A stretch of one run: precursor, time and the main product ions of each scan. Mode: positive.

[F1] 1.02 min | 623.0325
269.9396[10]
331.9512[20]
351.9579[10]
393.9678[37]
395.9699[9]
413.9759[24]
415.9674[25]
455.9872[30]
475.9940[27]
477.9870[45]
478.9890[10]
540.0067[100]
558.0178[35]
623.0321[56]

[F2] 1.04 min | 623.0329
289.9435[7]
291.9386[5]
331.9529[12]
351.9613[8]
393.9705[20]
413.9773[13]
415.9719[15]
455.9861[19]
475.9932[23]
477.9896[38]
540.0066[97]
541.0079[9]
558.0165[36]
623.0323[100]

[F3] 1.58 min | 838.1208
144.0822[39]
171.0993[4]
174.9428[4]
212.0359[4]
217.1005[27]
218.0999[4]
249.0771[4]
364.1271[5]
395.7185[4]
540.0216[5]
622.0324[100]
623.0307[19]
644.0173[24]
645.0339[4]

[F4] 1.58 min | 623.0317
289.9439[8]
331.9535[11]
351.9604[9]
393.9704[22]
413.9761[16]
415.9734[14]
455.9864[20]
457.9834[6]
475.9932[24]
477.9891[38]
540.0057[100]
541.0070[12]
558.0164[34]
623.0316[93]

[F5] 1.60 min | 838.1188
144.0812[43]
145.0891[16]
188.0706[6]
189.1250[6]
217.0997[26]
223.1045[7]
415.9657[7]
425.8581[6]
540.0110[7]
622.0277[100]
623.0234[11]
643.9218[9]
644.0090[37]
645.0289[11]

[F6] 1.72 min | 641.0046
111.0454[10]
131.0751[10]
177.0263[10]
333.9898[10]
377.2077[14]
488.1050[10]
518.0064[25]
537.9983[12]
540.0054[13]
582.0101[13]
602.0244[100]
603.0096[19]
619.9616[10]
622.0291[13]

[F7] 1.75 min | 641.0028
131.0502[7]
198.1310[8]
226.1166[7]
356.0070[9]
363.6616[8]
407.0547[8]
491.6969[11]
530.2205[7]
582.0120[11]
602.0238[100]
603.0334[9]
604.0306[8]
622.0400[7]
637.9781[10]

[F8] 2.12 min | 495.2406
120.0851[7]
136.0772[10]
203.0582[7]
235.0907[10]
235.1151[6]
236.0485[8]
248.0886[6]
259.1158[100]
260.1187[19]
263.1023[8]
274.1262[9]
281.1432[6]
302.9957[12]
320.1910[6]

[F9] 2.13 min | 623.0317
289.9429[8]
331.9536[14]
351.9590[8]
393.9699[25]
413.9764[17]
415.9724[14]
455.9865[24]
457.9817[9]
475.9938[24]
477.9886[39]
540.0052[100]
541.0094[12]
558.0167[34]
623.0313[88]

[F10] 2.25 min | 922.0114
101.0709[2]
136.0640[2]
227.0739[2]
297.0326[2]
301.0740[25]
421.2030[3]
534.2380[2]
622.0306[4]
644.0114[2]
664.1644[2]
789.9891[2]
813.2509[2]
818.3222[2]
922.0132[100]

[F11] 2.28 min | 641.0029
173.0894[7]
203.0738[9]
225.1396[7]
251.9424[7]
311.1189[8]
418.1191[7]
512.1985[9]
518.0029[8]
530.2201[8]
537.0430[8]
537.9655[7]
553.7316[8]
602.0238[100]
603.0312[7]

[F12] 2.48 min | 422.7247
129.1022[32]
147.1141[40]
199.1081[100]
200.1112[30]
212.1057[36]
213.0930[29]
227.1033[86]
230.1114[46]
240.1306[39]
257.1609[46]
258.1516[49]
275.1699[32]
328.1509[49]
376.2198[65]

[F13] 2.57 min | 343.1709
110.0727[80]
129.1040[33]
159.0782[100]
166.0863[38]
167.0959[39]
184.1042[35]
187.1101[55]
195.0866[64]
199.1798[41]
209.1263[30]
254.1562[62]
255.1350[34]
277.1388[52]
325.1884[32]

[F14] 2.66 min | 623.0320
289.9439[6]
331.9540[11]
351.9596[9]
393.9699[21]
413.9757[17]
415.9721[15]
455.9878[18]
457.9849[7]
475.9930[24]
477.9897[38]
540.0064[100]
541.0084[12]
558.0171[34]
623.0314[100]

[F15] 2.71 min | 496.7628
110.0746[19]
129.1045[11]
183.1499[100]
185.1599[10]
211.1445[43]
215.1391[26]
226.1538[14]
252.1060[24]
263.1422[10]
323.1802[12]
324.1332[8]
351.1785[18]
381.1541[18]
480.2187[14]

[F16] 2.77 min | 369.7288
129.1033[96]
131.0492[20]
136.0777[28]
156.1388[26]
173.0574[26]
183.1503[100]
188.0723[26]
205.0994[23]
211.1451[42]
212.1080[20]
242.1852[25]
270.1135[31]
270.1790[40]
287.1357[71]

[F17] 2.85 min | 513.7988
169.1351[55]
171.1147[58]
173.1302[30]
197.1292[26]
212.1355[26]
226.1569[21]
229.1536[27]
254.1507[100]
255.1535[30]
272.1609[75]
325.2234[27]
343.2324[22]
393.2220[34]
460.2491[26]

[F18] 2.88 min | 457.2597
110.0732[21]
156.0804[13]
167.0907[13]
167.1199[12]
183.1172[19]
183.1470[20]
187.1443[24]
201.1264[15]
213.0898[12]
229.1555[100]
230.1604[20]
247.1111[34]
263.1395[21]
360.1913[13]

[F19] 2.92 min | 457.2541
126.0561[18]
167.1213[26]
170.0633[19]
183.1493[19]
185.0936[21]
195.1153[24]
201.1222[20]
213.0887[19]
229.1146[17]
229.1552[84]
245.1133[22]
247.1093[22]
263.1386[100]
360.1926[45]

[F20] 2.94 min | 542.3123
143.1192[100]
159.0786[28]
169.1347[21]
171.1147[54]
197.1279[20]
225.1610[21]
228.1332[35]
240.1355[36]
311.1699[80]
315.1664[27]
329.1903[28]
382.2412[23]
393.2279[21]
410.2442[44]

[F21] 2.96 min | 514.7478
129.1049[23]
141.1052[38]
169.0961[17]
186.1221[11]
187.0700[9]
195.1176[9]
205.0968[9]
211.1085[100]
212.1124[13]
215.1405[15]
229.1533[24]
244.0870[11]
268.1279[21]
302.1519[10]

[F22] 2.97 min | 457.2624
127.0587[11]
129.1040[24]
136.0813[15]
167.0785[12]
180.1052[12]
185.0931[10]
185.1658[17]
197.1700[11]
201.1265[19]
215.1399[12]
229.1566[100]
244.0978[16]
247.1152[14]
331.2201[11]

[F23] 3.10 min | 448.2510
110.0730[13]
129.1043[17]
198.1221[10]
199.1814[10]
213.1105[10]
227.1129[20]
229.1546[100]
230.1538[20]
244.1610[10]
255.1043[15]
272.1349[35]
369.1837[12]
412.2297[10]
441.2210[11]

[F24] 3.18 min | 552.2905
120.0821[45]
147.1142[21]
169.0993[21]
187.1104[38]
204.1342[50]
215.1042[35]
235.1083[33]
262.1188[40]
263.1081[22]
319.1614[90]
326.1724[22]
377.1490[20]
529.2980[100]
530.3004[28]

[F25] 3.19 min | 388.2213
120.0806[14]
129.1030[10]
155.0896[7]
156.1414[100]
157.1434[8]
166.0927[6]
172.1324[8]
188.0755[15]
194.1227[9]
196.0661[8]
197.1665[8]
263.1364[9]
297.1490[7]
388.2201[11]

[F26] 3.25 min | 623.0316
289.9435[8]
331.9529[13]
351.9583[9]
393.9702[26]
413.9756[16]
415.9717[17]
455.9874[20]
457.9842[7]
475.9933[24]
477.9888[40]
540.0058[100]
541.0087[13]
558.0161[35]
623.0316[91]

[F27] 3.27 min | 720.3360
130.0648[20]
145.0630[25]
193.0820[23]
214.0826[22]
256.1464[30]
284.1387[66]
331.1484[21]
341.1636[33]
410.1822[16]
428.1919[23]
429.1977[17]
436.1911[18]
533.2382[100]
534.2402[28]

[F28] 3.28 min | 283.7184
96.0825[7]
113.1088[6]
114.0932[100]
115.0959[6]
130.0687[1]
208.1791[3]
209.1651[41]
210.1678[6]
226.1919[13]
227.1758[20]
228.1601[14]
229.1640[1]
245.1829[1]

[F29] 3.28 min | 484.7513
159.0925[7]
183.1265[10]
188.0688[21]
205.0986[22]
213.0872[7]
227.1142[12]
255.1103[16]
272.1357[39]
283.1382[8]
302.1488[100]
303.1564[13]
369.1862[14]
412.2318[7]
440.2253[18]

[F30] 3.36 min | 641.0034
120.0828[14]
129.1060[13]
181.0969[8]
189.1043[7]
211.1537[7]
215.1021[8]
229.1499[12]
379.2336[8]
393.0970[7]
398.9742[7]
407.2351[7]
409.3414[7]
431.2366[7]
602.0244[100]

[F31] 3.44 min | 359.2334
96.0845[4]
208.1805[2]
237.1440[9]
246.1518[3]
285.1829[2]
293.6864[15]
294.1877[2]
302.1982[2]
302.6956[2]
322.2508[2]
341.2140[2]
350.2296[16]
350.7320[5]
359.2329[100]

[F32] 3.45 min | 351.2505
96.0849[12]
114.0928[100]
141.1071[14]
169.0984[26]
170.1027[10]
188.0711[15]
209.1680[26]
210.1700[12]
226.1975[11]
228.1593[19]
283.1408[70]
339.2750[11]
341.2406[17]
351.2549[13]

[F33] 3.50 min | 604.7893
188.0710[4]
205.0994[19]
206.1009[3]
263.1445[4]
283.1424[7]
284.1238[3]
302.1503[100]
303.1520[18]
380.1614[3]
415.2374[3]
440.2312[3]
495.1943[4]
512.2075[10]
592.2322[3]

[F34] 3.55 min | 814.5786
793.6060[1]
814.5785[100]

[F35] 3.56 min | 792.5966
114.0932[5]
209.1652[9]
228.1611[9]
322.2485[14]
323.2461[6]
341.2443[10]
435.3352[7]
548.4138[5]
566.4363[4]
661.5032[6]
774.5825[32]
775.5864[16]
776.6006[4]
792.5991[100]

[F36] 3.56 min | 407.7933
114.0926[100]
115.0791[8]
115.0978[10]
132.1030[9]
209.1672[19]
227.1704[14]
228.1704[8]
249.1532[7]
263.1416[7]
285.7031[8]
341.2456[8]
342.2471[8]
380.2446[7]
398.7954[8]

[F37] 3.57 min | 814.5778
302.1521[1]
398.1636[1]
594.2589[1]
814.5790[100]

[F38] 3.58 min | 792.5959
209.1593[9]
228.1572[10]
310.2102[8]
322.2491[8]
341.2415[9]
471.5729[6]
548.4222[8]
622.0311[7]
711.9268[7]
729.9583[7]
774.5844[21]
775.5897[17]
776.5953[6]
792.5964[100]

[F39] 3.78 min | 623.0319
289.9428[6]
331.9516[11]
351.9593[9]
393.9714[23]
413.9762[15]
415.9740[16]
455.9879[22]
457.9857[6]
475.9943[22]
477.9900[39]
540.0063[100]
541.0127[12]
558.0171[33]
623.0327[85]

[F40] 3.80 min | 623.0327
289.9448[9]
331.9530[13]
351.9602[11]
393.9704[25]
413.9760[16]
415.9731[14]
455.9876[21]
457.9851[8]
475.9943[24]
477.9902[42]
540.0064[100]
541.0103[14]
558.0161[33]
623.0322[90]

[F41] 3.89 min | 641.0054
187.0609[8]
236.1407[9]
269.1414[8]
279.1353[10]
312.1416[9]
332.1949[8]
339.2294[8]
398.3195[8]
440.1568[10]
542.8998[8]
562.0008[8]
602.0256[100]
603.0306[27]
622.0254[11]

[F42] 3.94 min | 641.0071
239.1353[6]
269.9405[5]
300.9799[5]
330.9572[5]
351.1901[6]
385.2199[6]
393.9726[6]
427.0945[7]
479.9718[6]
534.2166[6]
540.0198[9]
602.0204[100]
603.0338[9]
641.0090[18]

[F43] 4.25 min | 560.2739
213.0906[7]
311.2123[7]
326.1881[8]
336.1848[41]
338.1891[8]
344.2091[13]
354.1214[7]
354.1942[100]
370.2259[13]
373.9295[7]
396.1939[7]
472.2678[17]
516.2473[47]
517.2466[16]

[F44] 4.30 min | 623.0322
289.9429[7]
331.9542[15]
351.9587[9]
393.9697[22]
413.9775[16]
415.9727[16]
455.9875[22]
457.9841[7]
475.9945[26]
477.9898[40]
540.0059[100]
541.0084[14]
558.0155[35]
623.0322[87]

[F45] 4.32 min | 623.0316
289.9439[8]
331.9530[14]
351.9593[8]
393.9706[27]
413.9763[18]
415.9725[17]
455.9874[26]
457.9811[7]
475.9940[24]
477.9891[39]
540.0063[100]
541.0067[12]
558.0178[33]
623.0327[90]

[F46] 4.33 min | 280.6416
168.0199[17]
174.0080[55]
192.0200[100]
204.0185[39]
210.0285[70]
215.0336[10]
222.0260[54]
234.0320[12]
256.0900[10]
256.1143[9]
264.0260[11]
270.1021[19]
270.1407[11]
272.1533[9]

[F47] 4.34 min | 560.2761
336.1837[16]
340.2269[14]
342.2315[17]
350.1975[77]
351.2092[14]
358.2240[19]
368.2119[76]
369.2076[17]
372.2288[23]
386.2125[13]
410.2214[13]
498.2752[22]
530.2643[100]
531.2670[25]

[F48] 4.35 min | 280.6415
98.9748[15]
107.0882[10]
163.1462[11]
174.0116[23]
175.0141[12]
177.0039[16]
192.0200[100]
204.0192[18]
210.0312[30]
215.0297[9]
222.0306[29]
240.0400[14]
256.1300[13]
270.0966[11]

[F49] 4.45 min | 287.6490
98.9765[12]
135.0002[6]
168.0171[11]
174.0099[21]
177.0086[6]
192.0189[100]
204.0231[8]
210.0318[68]
218.0377[12]
234.0261[7]
236.0491[12]
266.1123[6]
270.0985[18]
284.1170[17]

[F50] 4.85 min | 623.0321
289.9441[7]
331.9549[12]
351.9617[9]
393.9708[24]
413.9770[14]
415.9746[12]
455.9887[21]
457.9832[7]
475.9941[24]
477.9885[37]
540.0059[100]
541.0092[12]
558.0168[32]
623.0323[84]

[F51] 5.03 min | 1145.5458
155.0824[27]
159.0919[84]
160.0980[19]
183.1524[15]
185.0952[18]
213.0896[46]
245.0954[56]
262.1182[100]
263.1260[15]
275.1094[20]
316.1653[25]
374.1703[43]
375.2014[16]
502.2338[33]

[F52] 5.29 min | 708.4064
102.0586[26]
115.0874[66]
187.1456[15]
198.1232[49]
226.1186[100]
231.0967[28]
240.2349[18]
309.1558[16]
327.1663[17]
342.2622[19]
370.2585[34]
371.2611[13]
558.2977[14]
575.3228[15]

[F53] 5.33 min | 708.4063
102.0569[17]
115.0883[32]
198.1219[33]
226.1181[100]
227.1210[17]
231.0981[29]
240.2329[25]
309.1562[18]
327.1604[17]
342.2641[20]
370.2589[45]
371.2622[13]
558.2905[12]
575.3234[13]

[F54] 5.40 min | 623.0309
289.9429[8]
331.9538[13]
351.9595[11]
353.9573[6]
393.9715[26]
413.9773[15]
415.9719[16]
455.9865[23]
475.9933[22]
477.9896[41]
540.0060[100]
541.0095[13]
558.0157[34]
623.0314[89]

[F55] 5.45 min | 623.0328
289.9433[9]
331.9537[13]
351.9602[11]
393.9706[24]
413.9777[14]
415.9734[16]
455.9865[22]
457.9846[7]
475.9926[26]
477.9899[41]
540.0059[100]
541.0093[13]
558.0170[38]
623.0318[86]

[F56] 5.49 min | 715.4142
102.0570[25]
115.0882[45]
187.1453[13]
198.1254[22]
226.1195[100]
227.1228[14]
231.0990[28]
254.2479[33]
327.1662[21]
356.2784[23]
384.2737[45]
523.7803[20]
558.2914[14]
715.4138[13]

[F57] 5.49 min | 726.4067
101.0747[12]
102.0569[56]
115.0890[100]
187.1451[13]
198.1219[26]
219.2134[17]
226.1207[86]
254.2488[46]
356.2794[24]
357.2782[16]
384.2758[36]
385.2804[20]
520.3322[19]
726.4152[51]

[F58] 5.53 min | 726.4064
102.0570[50]
115.0884[74]
187.1440[18]
198.1226[15]
226.1204[100]
254.2504[67]
327.1689[14]
338.2620[11]
356.2796[32]
357.2841[12]
384.2753[47]
520.3340[27]
534.7692[17]
726.4040[67]

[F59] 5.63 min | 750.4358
115.0879[27]
129.0538[8]
140.1101[18]
185.1300[52]
187.1449[10]
198.1246[23]
226.1206[100]
227.1238[8]
310.1440[9]
327.1681[19]
330.1656[11]
701.4153[8]
743.4155[9]
750.4305[9]

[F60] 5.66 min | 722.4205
102.0565[19]
115.0885[51]
187.1477[16]
198.1202[39]
226.1204[100]
231.0969[25]
268.2634[26]
269.2631[15]
310.1606[14]
327.1662[17]
370.2982[24]
371.2932[12]
398.2900[38]
719.8849[20]

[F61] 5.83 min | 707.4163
102.0569[25]
115.0883[48]
187.1443[14]
198.1249[22]
226.1197[100]
227.1232[12]
231.1001[24]
309.1545[12]
327.1664[16]
368.2768[36]
369.2855[13]
482.3560[10]
558.2914[10]
575.3198[16]

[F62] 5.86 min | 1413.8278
115.0898[33]
226.1184[43]
309.1512[13]
327.1662[30]
558.2865[17]
575.3144[18]
833.4113[13]
914.4656[17]
915.4508[15]
932.4693[42]
933.4935[20]
1046.5537[23]
1315.7513[13]
1413.8361[100]

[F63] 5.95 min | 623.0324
289.9434[8]
331.9535[11]
351.9602[10]
393.9696[24]
413.9779[14]
415.9724[14]
455.9881[20]
457.9813[7]
475.9947[25]
477.9890[37]
540.0062[100]
541.0097[11]
558.0174[35]
623.0324[92]

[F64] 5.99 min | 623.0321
289.9428[8]
331.9544[17]
351.9583[9]
393.9703[27]
413.9773[15]
415.9742[13]
455.9877[22]
457.9837[7]
475.9951[26]
477.9884[39]
540.0063[100]
541.0085[14]
558.0166[38]
623.0323[90]

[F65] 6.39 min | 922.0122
120.0051[4]
205.0823[5]
209.0764[4]
243.1362[4]
251.1126[3]
275.9201[4]
301.1430[45]
302.1494[7]
303.1333[4]
530.9899[3]
622.0262[4]
644.0064[4]
789.9869[5]
922.0083[100]

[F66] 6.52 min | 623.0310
289.9425[8]
331.9537[11]
351.9608[9]
393.9714[25]
413.9782[14]
415.9715[16]
455.9857[20]
457.9843[7]
475.9922[26]
477.9902[41]
540.0056[100]
541.0110[12]
558.0176[31]
623.0312[86]

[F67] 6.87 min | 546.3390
192.0499[6]
197.0802[6]
223.0944[6]
263.0500[11]
319.1111[47]
320.1099[8]
325.1432[6]
375.1711[100]
376.1753[28]
389.0505[7]
431.2294[28]
432.2377[10]
487.2876[7]
509.2997[7]

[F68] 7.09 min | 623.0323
289.9445[8]
331.9525[10]
351.9625[9]
393.9723[20]
413.9768[16]
415.9734[16]
455.9869[19]
457.9838[8]
475.9938[25]
477.9885[41]
540.0056[100]
541.0067[13]
558.0167[30]
623.0329[77]

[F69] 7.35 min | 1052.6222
201.1175[9]
204.9819[6]
227.1718[5]
245.1891[5]
457.3299[5]
479.3105[5]
685.4609[10]
710.4326[7]
710.4623[8]
711.3904[5]
1030.6416[13]
1031.6515[9]
1034.6117[10]
1052.6273[100]

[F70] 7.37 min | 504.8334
102.0551[21]
130.0514[35]
195.1732[35]
199.1815[100]
200.1806[23]
201.1237[57]
227.1771[54]
229.1209[31]
245.1893[21]
296.2213[35]
324.2120[32]
328.1909[32]
342.2168[37]
441.2711[30]

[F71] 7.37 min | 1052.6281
213.1189[5]
227.1711[6]
245.1727[5]
247.1402[6]
421.9725[5]
583.0999[5]
711.4359[11]
729.3955[5]
1030.6500[12]
1031.6730[11]
1034.6322[15]
1035.6194[9]
1046.6017[5]
1052.6298[100]

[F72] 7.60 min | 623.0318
331.9525[11]
351.9613[10]
353.9566[7]
393.9703[26]
413.9749[11]
415.9715[17]
455.9864[21]
457.9851[7]
475.9950[23]
477.9899[47]
540.0059[100]
541.0089[11]
558.0180[33]
623.0322[98]

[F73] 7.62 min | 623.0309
289.9443[13]
329.9615[6]
331.9535[12]
351.9588[8]
393.9694[23]
413.9783[14]
415.9690[13]
455.9870[21]
475.9943[25]
477.9902[36]
540.0071[100]
541.0107[13]
558.0161[35]
623.0329[87]

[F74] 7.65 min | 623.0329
331.9555[12]
351.9608[9]
373.9627[6]
393.9710[28]
395.9679[6]
413.9821[19]
415.9726[14]
455.9889[24]
475.9931[27]
477.9898[38]
540.0062[100]
541.0082[11]
558.0167[31]
623.0316[90]

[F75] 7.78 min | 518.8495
102.0584[39]
185.1645[18]
199.1812[92]
201.1227[44]
205.1971[18]
227.1762[100]
229.1146[38]
245.1882[18]
328.1839[36]
342.2057[29]
352.2477[45]
370.2528[23]
441.2717[32]
483.3431[24]

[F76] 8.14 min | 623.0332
289.9423[8]
331.9538[10]
351.9593[10]
393.9701[24]
413.9755[16]
415.9722[13]
455.9863[20]
457.9841[8]
475.9935[22]
477.9889[42]
540.0061[100]
541.0084[10]
558.0182[35]
623.0323[88]

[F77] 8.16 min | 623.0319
331.9536[13]
351.9596[10]
373.9658[7]
393.9717[28]
413.9769[16]
415.9726[13]
455.9886[18]
457.9834[9]
475.9941[22]
477.9897[37]
540.0067[100]
541.0052[14]
558.0180[34]
623.0317[85]

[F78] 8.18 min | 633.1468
200.1995[7]
223.0640[16]
224.0653[8]
225.0477[12]
229.0097[7]
299.0435[10]
300.0659[9]
303.0153[11]
305.1324[9]
355.0674[9]
356.0579[14]
357.0785[18]
358.0693[14]
633.1491[100]

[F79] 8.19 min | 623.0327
289.9443[11]
331.9519[10]
351.9606[11]
353.9539[6]
393.9696[24]
413.9759[14]
415.9731[17]
455.9863[21]
475.9940[22]
477.9884[37]
540.0060[100]
541.0074[13]
558.0174[30]
623.0322[73]

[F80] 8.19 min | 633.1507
223.0626[9]
225.0394[6]
227.0461[5]
285.0154[7]
286.0097[7]
287.0122[9]
300.0627[8]
301.0620[8]
355.0705[9]
356.0720[5]
357.0607[14]
358.0591[7]
359.0778[9]
633.1520[100]

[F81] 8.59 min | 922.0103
97.0700[5]
190.9035[6]
209.0794[5]
216.0718[5]
284.8127[10]
303.8296[4]
316.1892[5]
332.1128[4]
405.3577[5]
422.0645[4]
677.9788[4]
919.6083[4]
922.0020[100]

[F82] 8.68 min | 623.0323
289.9435[8]
331.9529[15]
351.9605[10]
393.9700[26]
413.9764[15]
415.9734[11]
455.9872[26]
457.9840[8]
475.9930[27]
477.9900[42]
540.0065[100]
541.0086[12]
558.0173[34]
623.0319[81]

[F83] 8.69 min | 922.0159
163.1136[10]
267.1224[9]
415.1740[70]
416.1772[33]
471.2314[37]
472.2361[19]
527.3051[47]
528.3070[16]
582.2433[10]
619.2917[12]
620.2928[13]
637.2940[12]
732.4130[10]
922.0161[100]

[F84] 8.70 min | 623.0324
289.9447[7]
331.9531[12]
351.9596[11]
393.9718[21]
413.9771[14]
415.9726[15]
455.9851[16]
457.9834[8]
475.9942[25]
477.9901[39]
540.0060[100]
541.0082[13]
558.0173[33]
623.0318[80]

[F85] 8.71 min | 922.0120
124.0805[5]
190.9015[8]
251.1262[5]
284.8143[13]
286.8146[5]
295.1117[9]
316.9884[4]
415.1966[7]
416.1829[5]
417.1897[4]
620.2766[4]
789.9987[7]
905.8227[4]
922.0103[100]

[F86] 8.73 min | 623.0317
331.9528[14]
351.9601[13]
353.9555[9]
393.9681[22]
413.9745[14]
415.9726[17]
455.9857[26]
457.9834[10]
475.9936[23]
477.9887[41]
540.0057[100]
541.0078[14]
558.0158[36]
623.0334[88]

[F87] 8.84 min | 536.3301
147.1181[5]
253.0428[100]
254.0464[11]
271.0543[7]
282.2817[7]
309.1052[98]
310.1086[15]
327.1195[7]
365.1683[67]
366.1708[16]
383.1766[6]
421.2300[8]
477.2963[3]
499.2731[4]

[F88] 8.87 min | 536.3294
147.1183[6]
253.0444[94]
254.0437[11]
271.0526[11]
281.2992[7]
282.2790[42]
283.2817[6]
309.1056[100]
310.1111[19]
365.1659[91]
366.1667[15]
383.1770[8]
408.7999[6]
421.2240[10]

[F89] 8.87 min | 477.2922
123.0800[5]
147.1188[9]
184.8895[5]
249.1117[6]
253.0417[100]
254.0552[16]
255.0459[5]
271.0551[9]
309.1041[54]
310.1033[9]
322.8289[5]
365.1597[15]
366.1781[6]
383.1733[5]

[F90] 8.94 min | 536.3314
147.1157[7]
219.0611[7]
253.0465[74]
254.0455[10]
281.3047[8]
282.2815[100]
283.2815[16]
284.2779[7]
299.3034[9]
308.1596[9]
309.1070[63]
337.1949[7]
350.1382[7]
365.1672[66]

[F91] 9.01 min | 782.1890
168.0568[6]
297.0819[6]
301.0608[7]
302.0579[4]
355.0732[10]
356.0708[7]
357.0656[13]
358.0681[7]
359.0235[7]
361.0210[9]
372.1106[5]
430.0894[7]
447.1238[4]
782.1873[100]

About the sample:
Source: Bacillus subtilis
Acquired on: maXis
Run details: strain: EA-CB0015; genotype: morphotype ML
Study: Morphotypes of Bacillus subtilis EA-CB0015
